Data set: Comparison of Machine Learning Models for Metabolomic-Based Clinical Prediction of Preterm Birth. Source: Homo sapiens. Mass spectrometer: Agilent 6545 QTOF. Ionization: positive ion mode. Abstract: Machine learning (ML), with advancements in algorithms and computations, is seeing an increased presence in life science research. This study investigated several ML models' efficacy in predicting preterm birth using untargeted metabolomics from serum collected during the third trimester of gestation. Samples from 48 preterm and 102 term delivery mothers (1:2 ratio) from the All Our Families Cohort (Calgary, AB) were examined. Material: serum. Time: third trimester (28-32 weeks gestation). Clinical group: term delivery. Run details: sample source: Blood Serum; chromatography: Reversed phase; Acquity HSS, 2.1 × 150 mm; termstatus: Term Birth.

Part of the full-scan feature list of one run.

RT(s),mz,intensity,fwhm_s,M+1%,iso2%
208,267.132,1.3e3,5,-,-
208,228.083,9.9e2,3,-,-
208,289.049,7.9e2,4,-,-
209,394.232,4.2e3,9,-,-
209,143.072,2.9e3,3,-,-
209,130.064,2.7e3,4,11,-
209,142.065,1.6e3,3,-,-
209,115.053,1.2e3,3,-,-
209,635.323,7.3e2,3,-,-
209,122.026,6.5e2,4,-,-
209,271.114,2.2e3,9,16,-
209,432.218,1.2e3,2,-,-
209,91.054,9.9e2,5,-,-
209,492.229,6.7e2,3,-,-
209,515.282,2.2e3,3,24,-
209,349.145,9.7e2,3,-,-
209,206.079,7.3e2,5,-,-
209,401.214,7.0e2,5,-,-
209,266.099,6.5e2,4,-,-
209,335.089,6.2e2,4,-,-
210,305.154,4.5e3,3,-,-
210,200.089,2.5e3,5,-,-
210,301.124,2.2e3,4,-,-
210,238.106,9.6e2,11,-,-
210,289.124,3.8e3,4,-,-
210,464.235,2.0e3,4,19,-
210,237.108,6.5e2,6,-,-
210,554.290,6.2e2,3,-,-
211,269.099,3.8e3,4,-,-
211,240.122,1.2e3,5,-,-
211,299.113,9.2e2,4,-,-
211,172.052,2.8e3,3,13,34
211,321.150,1.0e3,7,-,-
212,255.131,9.1e2,4,-,-
212,194.083,8.2e2,5,-,-
212,209.137,7.0e2,3,-,-
212,233.062,1.7e3,3,-,-
212,177.050,1.2e3,5,-,-
212,168.064,1.1e3,4,-,-
212,259.114,1.0e3,11,-,-
212,197.128,9.9e2,6,-,-
212,142.976,9.3e2,62,-,-
212,315.140,8.1e2,10,-,-
212,124.047,7.4e2,3,-,-
212,284.159,6.7e2,3,-,-
212,185.114,6.3e2,4,-,-
212,236.128,2.9e3,3,11,-
212,213.073,2.6e3,4,10,-
212,199.156,2.4e3,3,24,-
212,281.112,1.5e3,3,-,-
212,115.075,1.4e3,4,-,-
212,237.159,9.6e2,3,-,-
213,173.107,1.2e3,4,-,-
213,102.091,9.2e2,4,-,-
213,253.154,8.3e2,4,-,-
213,189.123,9.2e2,3,-,-
213,506.246,4.8e3,8,19,-
213,337.172,1.7e3,5,-,-
214,171.062,1.1e3,4,-,-
214,167.067,8.7e2,5,-,-
214,388.182,8.3e2,5,-,-
214,404.213,5.0e3,6,16,-
214,242.106,9.9e2,6,-,-
214,432.209,5.0e3,6,21,-
214,153.052,4.1e3,3,8,-
214,261.064,1.6e3,4,-,-
214,96.520,1.4e3,4,-,-
214,210.043,1.3e3,4,-,-
214,556.308,1.1e3,4,30,-
214,291.133,9.6e2,8,-,-
214,224.591,7.7e2,6,-,-
214,575.303,6.9e2,5,-,-
215,113.059,3.5e3,4,-,-
215,105.525,3.4e3,4,-,-
215,305.096,2.5e3,2,11,-
215,131.036,2.4e3,4,-,-
215,617.313,1.8e3,12,-,-
215,150.044,1.7e3,3,-,-
215,582.296,8.5e2,3,-,-
215,299.079,7.8e2,3,-,-
215,95.049,7.2e2,4,-,-
215,544.283,6.8e2,5,-,-
215,240.159,6.7e2,4,-,-
215,498.267,6.2e2,9,-,-
215,209.078,4.3e3,6,11,-
215,327.078,2.0e3,2,-,-
215,226.015,9.2e2,4,-,-
215,299.145,8.1e2,4,-,-
215,85.012,6.8e2,4,-,-
215,121.089,4.9e3,3,-,-
215,251.174,3.5e3,3,16,-
215,543.287,2.9e3,3,-,-
215,165.138,1.1e3,4,-,-
215,97.990,7.0e2,4,-,-
215,195.149,6.3e2,4,-,-
216,545.292,3.7e3,5,24,-
216,418.225,3.5e3,12,16,-
216,148.112,1.7e3,4,-,-
216,126.091,1.0e3,4,-,-
216,103.590,7.5e2,3,-,-
216,215.022,7.1e2,4,-,-
216,410.227,2.0e3,7,25,-
216,109.041,1.1e3,4,-,-
216,298.125,9.8e2,3,-,-
216,182.081,2.2e3,4,-,-
216,200.127,1.1e3,3,-,-
216,211.057,1.0e3,4,-,-
216,401.214,7.2e2,3,-,-
217,221.078,4.7e3,7,14,-
217,275.135,1.6e3,9,21,-
217,154.083,1.5e3,3,-,-
217,225.073,3.7e3,4,13,-
217,158.117,2.9e3,3,-,-
217,263.079,1.6e3,5,25,-
217,168.099,1.3e3,4,-,-
217,159.065,1.2e3,3,-,-
217,303.140,2.5e3,4,17,-
217,239.088,2.1e3,5,-,-
217,132.102,1.3e3,4,-,-
217,345.150,1.3e3,6,-,-
217,212.090,6.6e2,13,-,-
218,208.094,1.9e3,3,-,-
218,101.950,1.3e3,121,-,-
218,194.079,1.0e3,6,-,-
218,374.202,7.2e2,3,-,-
218,515.281,7.6e2,3,-,-
218,259.078,7.4e2,4,-,-
218,653.361,6.5e2,4,-,-
219,189.123,1.3e3,3,-,-
219,437.223,8.0e2,4,-,-
220,245.099,4.8e3,8,-,-
220,124.006,1.2e3,4,-,-
220,214.015,7.9e2,4,-,-
220,152.038,7.0e2,5,-,-
220,379.192,4.0e3,3,16,-
220,117.549,3.2e3,4,-,-
220,96.080,2.5e3,3,-,-
220,311.126,2.2e3,2,20,-
220,153.578,1.9e3,3,-,-
220,171.099,1.5e3,4,-,-
220,97.538,1.3e3,4,-,-
220,125.535,1.3e3,4,-,-
221,102.091,5.1e3,3,-,-
221,133.065,2.7e3,3,-,-
221,208.133,2.4e3,4,-,-
221,76.523,2.2e3,3,-,-
221,234.109,1.1e3,5,-,-
221,122.546,1.1e3,5,-,-
221,189.607,8.5e2,2,-,-
221,215.032,6.7e2,4,-,-
221,413.214,2.2e3,7,-,-
221,106.041,8.9e2,5,-,-
221,290.090,7.1e2,3,-,-
221,107.966,6.9e2,12,-,-
221,239.070,6.7e2,4,-,-
221,232.154,6.5e2,3,-,-
222,255.170,4.4e3,3,14,-
222,158.096,2.4e3,5,14,-
222,531.313,1.0e3,2,31,-
223,184.097,1.5e3,4,-,-
223,344.157,1.1e3,3,-,-
223,223.142,8.6e2,3,-,-
223,155.154,8.2e2,6,-,-
223,283.173,1.1e3,3,-,-
223,255.087,8.8e2,5,-,-
223,213.110,3.7e3,5,-,-
223,161.064,1.2e3,3,-,-
223,238.104,1.1e3,5,-,-
223,300.201,9.7e2,3,-,-
224,259.114,3.8e3,3,10,-
224,81.017,2.0e3,4,-,-
224,177.051,1.1e3,10,-,-
224,130.030,8.9e2,4,-,-
224,110.536,8.8e2,3,-,-
224,137.559,6.5e2,3,-,-
224,122.045,2.0e3,3,-,-
224,136.046,8.9e2,3,-,-
224,81.520,7.4e2,20,-,-
224,142.054,7.1e2,3,-,-
224,160.063,7.0e2,2,-,-
224,167.078,6.7e2,4,-,-
224,271.114,2.9e3,10,-,-
224,225.043,2.5e3,4,-,-
224,163.073,1.9e3,4,-,-
224,131.049,1.6e3,3,-,-
224,102.032,9.8e2,3,-,-
224,335.157,9.3e2,4,-,-
225,207.062,2.4e3,6,-,-
225,249.070,1.9e3,6,21,-
225,200.089,1.5e3,3,-,-
225,151.080,1.3e3,4,-,-
225,240.120,8.7e2,5,-,-
225,169.086,2.3e3,3,-,-
225,187.096,1.4e3,7,-,-
225,243.053,9.6e2,3,-,-
225,105.070,6.3e2,7,-,-
225,653.361,3.9e3,3,-,-
225,273.130,1.1e3,3,-,-
226,352.221,1.1e3,3,-,-
226,252.133,9.5e2,3,-,-
